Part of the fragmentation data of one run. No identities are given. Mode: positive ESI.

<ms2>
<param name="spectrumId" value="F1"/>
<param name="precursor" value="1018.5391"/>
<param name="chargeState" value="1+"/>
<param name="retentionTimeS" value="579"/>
<mz_values>87.0453 89.0602 95.0164 103.0756 104.0802 133.0862 147.0489 147.1034 225.0467 447.3506</mz_values>
<intensity_values>4 10 9 100 4 7 6 17 6 2</intensity_values>
</ms2>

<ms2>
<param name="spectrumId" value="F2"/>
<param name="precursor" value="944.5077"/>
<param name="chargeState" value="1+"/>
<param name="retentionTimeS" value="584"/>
<mz_values>87.0453 89.0602 91.0587 95.0164 103.0757 104.0790 133.0858 147.0469 147.1015 225.0433</mz_values>
<intensity_values>5 15 5 9 100 6 8 9 17 7</intensity_values>
</ms2>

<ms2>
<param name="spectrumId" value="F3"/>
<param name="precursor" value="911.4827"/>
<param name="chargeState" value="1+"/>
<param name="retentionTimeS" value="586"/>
<mz_values>87.0453 89.0602 91.0578 95.0162 103.0757 104.0801 133.0860 147.0475 147.1013 225.0427</mz_values>
<intensity_values>5 14 6 8 100 4 7 8 21 6</intensity_values>
</ms2>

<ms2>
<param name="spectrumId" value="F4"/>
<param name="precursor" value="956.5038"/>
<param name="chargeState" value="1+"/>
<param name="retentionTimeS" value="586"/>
<mz_values>87.0453 89.0601 91.0586 95.0163 103.0757 104.0790 133.0874 147.0489 147.1015 225.0423</mz_values>
<intensity_values>4 12 4 9 100 7 6 9 18 7</intensity_values>
</ms2>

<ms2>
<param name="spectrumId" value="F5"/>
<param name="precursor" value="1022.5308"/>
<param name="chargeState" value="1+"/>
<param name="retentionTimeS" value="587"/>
<mz_values>87.0453 89.0601 91.0586 95.0164 103.0757 104.0789 133.0861 147.0470 147.1015 225.0425</mz_values>
<intensity_values>4 11 4 8 100 6 8 5 19 6</intensity_values>
</ms2>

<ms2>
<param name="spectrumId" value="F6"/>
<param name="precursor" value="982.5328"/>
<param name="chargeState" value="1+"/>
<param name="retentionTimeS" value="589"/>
<mz_values>87.0454 89.0602 91.0588 95.0173 103.0757 133.0875 147.0474 147.1034 225.0457 299.0652</mz_values>
<intensity_values>4 12 5 9 100 6 8 22 6 4</intensity_values>
</ms2>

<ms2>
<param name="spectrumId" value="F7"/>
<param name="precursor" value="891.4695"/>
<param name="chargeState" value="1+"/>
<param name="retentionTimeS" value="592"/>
<mz_values>89.0602 91.0586 95.0173 103.0756 133.0875 147.0470 147.1014 167.0576 225.0463 299.0652</mz_values>
<intensity_values>14 5 8 100 8 8 19 5 7 6</intensity_values>
</ms2>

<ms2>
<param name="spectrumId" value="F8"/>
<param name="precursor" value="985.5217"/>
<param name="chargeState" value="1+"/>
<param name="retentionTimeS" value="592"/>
<mz_values>89.0611 91.0586 95.0163 103.0756 104.0790 133.0875 147.0489 147.1034 225.0456 299.0663</mz_values>
<intensity_values>12 5 8 100 7 6 8 19 4 4</intensity_values>
</ms2>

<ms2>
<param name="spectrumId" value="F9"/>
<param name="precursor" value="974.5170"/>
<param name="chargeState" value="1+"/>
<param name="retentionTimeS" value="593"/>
<mz_values>89.0601 91.0588 95.0163 103.0757 104.0802 133.0876 147.0470 147.1014 225.0463 299.0661</mz_values>
<intensity_values>14 6 12 100 6 7 8 25 6 4</intensity_values>
</ms2>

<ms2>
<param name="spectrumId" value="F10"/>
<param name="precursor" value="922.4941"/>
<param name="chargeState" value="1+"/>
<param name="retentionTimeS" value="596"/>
<mz_values>89.0602 91.0579 95.0163 103.0756 104.0803 133.0857 147.0471 147.1015 225.0463 299.0663</mz_values>
<intensity_values>13 5 8 100 6 6 8 18 6 4</intensity_values>
</ms2>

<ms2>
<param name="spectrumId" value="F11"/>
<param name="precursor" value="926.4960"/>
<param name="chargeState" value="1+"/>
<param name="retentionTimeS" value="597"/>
<mz_values>87.0449 89.0610 91.0587 95.0172 103.0757 104.0801 133.0859 147.0471 147.1034 225.0457</mz_values>
<intensity_values>3 15 4 6 100 5 7 8 18 6</intensity_values>
</ms2>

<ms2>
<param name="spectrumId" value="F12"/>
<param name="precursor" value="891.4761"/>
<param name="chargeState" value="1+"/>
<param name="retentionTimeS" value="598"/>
<mz_values>89.0601 91.0587 95.0173 103.0756 104.0802 133.0860 147.0471 147.1015 195.0532 225.0460</mz_values>
<intensity_values>13 6 7 100 6 8 8 24 4 7</intensity_values>
</ms2>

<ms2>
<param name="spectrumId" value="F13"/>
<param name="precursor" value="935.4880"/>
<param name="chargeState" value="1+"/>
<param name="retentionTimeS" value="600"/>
<mz_values>89.0601 91.0587 95.0173 103.0756 104.0790 133.0865 147.0490 147.1015 167.0574 225.0428</mz_values>
<intensity_values>13 5 10 100 6 7 8 18 5 6</intensity_values>
</ms2>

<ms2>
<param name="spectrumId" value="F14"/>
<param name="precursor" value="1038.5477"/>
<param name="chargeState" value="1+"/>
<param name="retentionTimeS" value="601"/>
<mz_values>87.0453 89.0611 91.0587 95.0162 103.0756 104.0801 133.0876 147.0471 147.1034 225.0462</mz_values>
<intensity_values>4 12 4 8 100 6 6 6 19 5</intensity_values>
</ms2>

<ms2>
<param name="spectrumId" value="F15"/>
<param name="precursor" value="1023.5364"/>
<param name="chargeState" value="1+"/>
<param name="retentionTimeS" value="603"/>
<mz_values>89.0601 91.0586 95.0163 103.0756 104.0802 133.0875 147.0471 147.1013 225.0461 299.0664</mz_values>
<intensity_values>12 5 7 100 5 7 7 15 5 5</intensity_values>
</ms2>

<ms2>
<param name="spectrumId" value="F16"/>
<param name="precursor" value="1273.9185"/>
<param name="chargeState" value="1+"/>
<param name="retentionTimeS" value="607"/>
<mz_values>89.0609 95.0172 103.0756 104.0799 133.0867 147.0483 147.1019 432.7890 1231.3296 1273.9092</mz_values>
<intensity_values>11 9 100 7 3 3 16 2 3 26</intensity_values>
</ms2>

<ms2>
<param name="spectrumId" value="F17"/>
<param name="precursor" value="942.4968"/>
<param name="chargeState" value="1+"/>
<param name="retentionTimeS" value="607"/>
<mz_values>87.0454 89.0611 91.0587 95.0164 103.0756 104.0802 133.0876 147.0471 147.1014 225.0462</mz_values>
<intensity_values>5 15 6 8 100 5 9 8 20 6</intensity_values>
</ms2>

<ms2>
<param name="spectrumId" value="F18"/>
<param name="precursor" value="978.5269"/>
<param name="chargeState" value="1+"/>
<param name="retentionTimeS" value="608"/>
<mz_values>89.0611 91.0587 95.0163 103.0756 104.0791 133.0876 147.0490 147.1016 225.0462 299.0653</mz_values>
<intensity_values>11 5 9 100 8 5 7 20 5 4</intensity_values>
</ms2>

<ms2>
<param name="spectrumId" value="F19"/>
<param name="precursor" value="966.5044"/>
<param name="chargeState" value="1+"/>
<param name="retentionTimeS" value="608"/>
<mz_values>87.0455 89.0601 91.0586 95.0162 103.0756 104.0802 133.0858 147.0490 147.1033 225.0464</mz_values>
<intensity_values>4 10 5 8 100 5 8 6 21 7</intensity_values>
</ms2>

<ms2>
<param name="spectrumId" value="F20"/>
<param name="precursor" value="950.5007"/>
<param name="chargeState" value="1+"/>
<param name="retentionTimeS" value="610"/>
<mz_values>89.0602 91.0587 95.0173 103.0757 104.0803 133.0862 147.0475 147.1033 225.0464 299.0653</mz_values>
<intensity_values>16 5 6 100 5 9 9 20 6 5</intensity_values>
</ms2>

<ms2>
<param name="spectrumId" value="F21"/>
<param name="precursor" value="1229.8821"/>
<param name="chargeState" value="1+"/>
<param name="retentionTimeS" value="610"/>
<mz_values>89.0609 95.0170 103.0756 104.0796 133.0873 147.0481 147.1014 285.0142 447.3562 1229.8834</mz_values>
<intensity_values>7 4 100 4 4 2 21 3 2 41</intensity_values>
</ms2>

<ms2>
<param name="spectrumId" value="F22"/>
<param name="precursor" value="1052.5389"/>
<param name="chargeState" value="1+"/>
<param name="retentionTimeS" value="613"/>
<mz_values>87.0453 89.0602 91.0589 95.0164 103.0757 104.0803 133.0876 147.0475 147.1034 225.0465</mz_values>
<intensity_values>4 11 4 7 100 5 6 7 18 4</intensity_values>
</ms2>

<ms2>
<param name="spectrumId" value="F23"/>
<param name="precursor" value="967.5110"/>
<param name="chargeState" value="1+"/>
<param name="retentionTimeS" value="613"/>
<mz_values>89.0611 91.0586 95.0175 103.0756 104.0801 133.0857 147.0473 147.1014 225.0464 299.0670</mz_values>
<intensity_values>10 4 5 100 4 6 7 17 6 6</intensity_values>
</ms2>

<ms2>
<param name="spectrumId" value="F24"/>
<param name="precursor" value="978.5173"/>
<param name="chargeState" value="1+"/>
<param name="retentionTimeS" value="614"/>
<mz_values>89.0602 91.0584 95.0173 103.0757 104.0798 133.0874 147.0471 147.1013 225.0465 299.0642</mz_values>
<intensity_values>13 4 10 100 4 6 8 20 5 2</intensity_values>
</ms2>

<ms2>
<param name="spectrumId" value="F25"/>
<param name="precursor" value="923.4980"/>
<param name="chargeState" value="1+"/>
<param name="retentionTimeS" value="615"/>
<mz_values>89.0601 91.0587 95.0173 103.0756 104.0798 133.0875 147.0491 147.1034 225.0465 299.0660</mz_values>
<intensity_values>11 6 7 100 4 6 9 16 8 5</intensity_values>
</ms2>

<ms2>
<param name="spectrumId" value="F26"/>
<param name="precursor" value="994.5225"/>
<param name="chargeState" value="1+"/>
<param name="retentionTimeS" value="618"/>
<mz_values>87.0449 89.0611 91.0587 95.0164 103.0756 104.0802 133.0874 147.0472 147.1035 225.0464</mz_values>
<intensity_values>3 12 6 7 100 7 6 8 19 6</intensity_values>
</ms2>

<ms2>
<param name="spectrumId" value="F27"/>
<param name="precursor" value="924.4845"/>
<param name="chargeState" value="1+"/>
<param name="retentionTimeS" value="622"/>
<mz_values>89.0601 91.0588 95.0162 103.0756 104.0800 133.0875 147.0490 147.1016 225.0463 359.0325</mz_values>
<intensity_values>11 6 9 100 5 7 7 17 7 5</intensity_values>
</ms2>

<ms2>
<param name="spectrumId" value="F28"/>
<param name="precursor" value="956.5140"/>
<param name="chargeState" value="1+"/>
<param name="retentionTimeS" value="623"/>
<mz_values>87.0452 89.0611 95.0172 103.0757 104.0802 117.0919 133.0875 147.0492 147.1015 299.0665</mz_values>
<intensity_values>3 11 10 100 7 3 6 7 18 6</intensity_values>
</ms2>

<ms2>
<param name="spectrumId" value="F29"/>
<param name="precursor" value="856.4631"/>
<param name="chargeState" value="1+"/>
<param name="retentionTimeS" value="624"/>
<mz_values>89.0611 91.0584 95.0171 103.0757 104.0798 117.0927 133.0874 147.0489 147.1033 225.0443</mz_values>
<intensity_values>12 4 6 100 7 4 8 9 18 4</intensity_values>
</ms2>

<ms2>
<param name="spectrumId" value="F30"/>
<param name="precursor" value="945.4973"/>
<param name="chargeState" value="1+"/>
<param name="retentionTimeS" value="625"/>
<mz_values>87.0449 89.0602 91.0584 95.0173 103.0757 104.0802 133.0876 147.0492 147.1014 225.0460</mz_values>
<intensity_values>3 12 4 7 100 7 9 8 19 6</intensity_values>
</ms2>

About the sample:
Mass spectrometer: Q Exactive
Study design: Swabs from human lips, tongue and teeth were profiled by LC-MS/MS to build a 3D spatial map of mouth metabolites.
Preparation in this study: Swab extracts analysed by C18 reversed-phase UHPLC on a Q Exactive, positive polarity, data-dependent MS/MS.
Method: C18 RP-UHPLC, Q Exactive, positive mode
Run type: standard
Study: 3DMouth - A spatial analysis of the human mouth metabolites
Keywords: Human, Swab, Mouth, Teeth
